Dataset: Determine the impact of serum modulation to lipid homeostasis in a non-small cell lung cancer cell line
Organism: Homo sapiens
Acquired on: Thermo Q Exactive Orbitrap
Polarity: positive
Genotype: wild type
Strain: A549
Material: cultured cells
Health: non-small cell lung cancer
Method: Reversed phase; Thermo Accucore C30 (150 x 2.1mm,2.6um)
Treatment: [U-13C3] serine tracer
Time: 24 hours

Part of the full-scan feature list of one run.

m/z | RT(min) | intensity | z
287.079 | 30.69 | 2.1e5 | -
289.058 | 30.73 | 1.2e5 | -
1036.261 | 30.74 | 1.5e5 | -
588.316 | 30.77 | 1.2e5 | -
394.196 | 30.86 | 1.2e5 | -
785.714 | 30.89 | 2.2e5 | 1
716.199 | 30.91 | 2.1e5 | -
369.351 | 30.92 | 4.6e5 | 1
465.448 | 30.92 | 1.1e5 | -
596.290 | 30.93 | 9.8e4 | -
283.121 | 31.00 | 2.0e5 | -
512.494 | 31.02 | 1.0e5 | -
250.086 | 31.04 | 2.9e5 | -
509.475 | 31.12 | 4.9e5 | -
299.079 | 31.18 | 9.9e4 | -
1102.054 | 31.18 | 9.3e4 | -
329.211 | 31.22 | 1.4e5 | -
1101.050 | 31.22 | 1.1e5 | -
516.292 | 31.24 | 1.2e5 | -
537.536 | 31.26 | 1.3e5 | -
467.428 | 31.26 | 9.5e4 | -
525.470 | 31.26 | 9.2e4 | -
1250.301 | 31.34 | 1.3e5 | -
279.159 | 31.37 | 3.4e5 | -
390.110 | 31.40 | 9.5e4 | -
754.743 | 31.48 | 4.3e5 | 1
369.351 | 31.48 | 1.9e5 | -
303.195 | 31.48 | 9.4e4 | -
794.774 | 31.49 | 9.2e4 | -
483.459 | 31.55 | 2.5e5 | -
1354.369 | 31.68 | 9.4e4 | -
630.331 | 31.82 | 1.7e5 | -
403.232 | 31.90 | 1.1e5 | -
236.113 | 31.91 | 7.0e5 | -
297.082 | 31.91 | 6.8e5 | -
510.478 | 31.91 | 1.6e5 | -
381.297 | 31.98 | 1.1e5 | -
292.133 | 32.05 | 1.7e5 | -
380.241 | 32.17 | 1.9e5 | -
808.790 | 32.17 | 1.0e5 | 1
595.585 | 32.18 | 9.6e4 | -
251.149 | 32.19 | 1.1e5 | -
353.265 | 32.20 | 9.6e4 | -
721.576 | 32.28 | 1.2e5 | -
357.146 | 32.29 | 1.3e5 | -
449.432 | 32.31 | 9.6e4 | -
607.546 | 32.32 | 1.1e5 | -
225.060 | 32.42 | 1.1e5 | -
551.483 | 32.48 | 2.1e5 | -
567.554 | 32.53 | 1.3e5 | -
271.205 | 32.61 | 1.6e5 | -
285.100 | 32.61 | 2.4e5 | -
355.368 | 32.62 | 1.3e5 | -
477.464 | 32.67 | 1.1e5 | -
1315.314 | 32.77 | 9.2e4 | -
782.774 | 32.88 | 3.6e5 | 1
787.729 | 32.88 | 1.0e5 | 1
369.351 | 32.89 | 1.5e5 | -
342.107 | 32.92 | 2.0e5 | -
539.522 | 32.98 | 2.0e5 | -
836.237 | 33.00 | 9.2e4 | -
630.331 | 33.08 | 1.8e5 | 1
1292.312 | 33.09 | 9.4e4 | -
615.449 | 33.18 | 9.7e4 | -
209.081 | 33.23 | 1.6e5 | -
763.415 | 33.33 | 9.5e4 | -
322.176 | 33.34 | 1.0e5 | -
516.292 | 33.34 | 9.4e4 | -
579.514 | 33.53 | 1.5e5 | -
505.496 | 33.53 | 9.3e4 | -
223.096 | 33.54 | 2.1e5 | -
332.331 | 33.62 | 1.0e5 | -
322.176 | 33.66 | 9.2e4 | -
523.452 | 33.67 | 1.7e5 | 1
1015.180 | 33.72 | 1.2e5 | -
887.155 | 33.72 | 9.2e4 | -
685.435 | 33.76 | 1.3e5 | -
369.428 | 33.82 | 1.1e5 | -
951.168 | 33.83 | 1.2e5 | -
368.425 | 33.89 | 4.1e5 | -
586.270 | 33.90 | 7.7e5 | -
360.323 | 33.90 | 4.3e5 | -
254.161 | 33.90 | 3.3e5 | -
203.052 | 33.91 | 1.8e5 | -
1079.193 | 33.91 | 1.1e5 | -
361.326 | 33.94 | 9.9e4 | -
1143.204 | 33.96 | 1.2e5 | -
341.028 | 33.98 | 1.0e5 | -
1207.217 | 33.99 | 1.0e5 | -
384.193 | 34.06 | 1.7e5 | -
329.193 | 34.25 | 9.9e4 | -
337.074 | 34.31 | 2.5e5 | -
262.091 | 34.32 | 2.1e5 | -
263.083 | 34.37 | 1.0e5 | -
329.156 | 34.38 | 1.3e5 | -
271.115 | 34.39 | 2.1e5 | -
343.136 | 34.39 | 1.2e5 | -
591.224 | 34.40 | 1.6e5 | -
240.109 | 34.41 | 8.3e5 | -
241.101 | 34.41 | 4.6e5 | -
366.108 | 34.42 | 1.1e5 | -
285.065 | 34.43 | 1.0e5 | -
326.128 | 34.46 | 6.2e5 | -
299.043 | 34.46 | 2.7e5 | -
327.141 | 34.47 | 1.1e5 | -
469.168 | 34.47 | 9.4e4 | -
284.073 | 34.48 | 1.8e5 | -
301.140 | 34.48 | 1.3e5 | -
256.104 | 34.48 | 1.3e5 | -
277.082 | 34.50 | 3.8e5 | -
398.150 | 34.50 | 2.5e5 | -
393.297 | 34.53 | 2.1e5 | -
519.241 | 34.53 | 1.6e5 | -
425.214 | 34.53 | 1.0e5 | -
411.093 | 34.54 | 2.6e5 | -
343.208 | 34.54 | 1.3e5 | -
645.272 | 34.55 | 3.6e5 | -
351.057 | 34.59 | 1.6e5 | -
419.044 | 34.61 | 1.5e5 | -
365.105 | 34.62 | 8.3e5 | -
487.032 | 34.62 | 9.2e4 | -
277.061 | 34.67 | 1.3e5 | -
661.246 | 34.67 | 9.5e4 | -
299.065 | 34.70 | 1.4e5 | -
216.922 | 34.75 | 1.8e5 | -
420.884 | 34.76 | 1.4e5 | -
360.149 | 34.78 | 2.0e5 | -
352.897 | 34.78 | 9.2e4 | -
630.332 | 34.81 | 1.3e5 | -
488.872 | 34.82 | 1.1e5 | -
566.890 | 34.83 | 1.2e5 | -
226.951 | 34.84 | 6.9e5 | -
341.099 | 34.84 | 6.4e5 | -
556.859 | 34.84 | 9.6e4 | -
362.926 | 34.85 | 2.2e5 | -
498.901 | 34.85 | 1.5e5 | -
294.938 | 34.85 | 1.2e5 | -
242.925 | 34.85 | 1.1e5 | -
400.167 | 34.85 | 1.0e5 | -
258.110 | 34.86 | 3.3e5 | -
430.913 | 34.86 | 2.7e5 | -
217.104 | 34.86 | 1.8e5 | -
427.067 | 34.86 | 1.5e5 | -
485.112 | 34.86 | 1.3e5 | -
501.086 | 34.86 | 9.1e4 | -
220.039 | 35.41 | 1.3e5 | -
220.039 | 35.47 | 9.6e4 | -
220.039 | 35.55 | 2.1e5 | -
214.144 | 35.89 | 5.5e5 | 1
220.039 | 35.90 | 4.6e5 | -
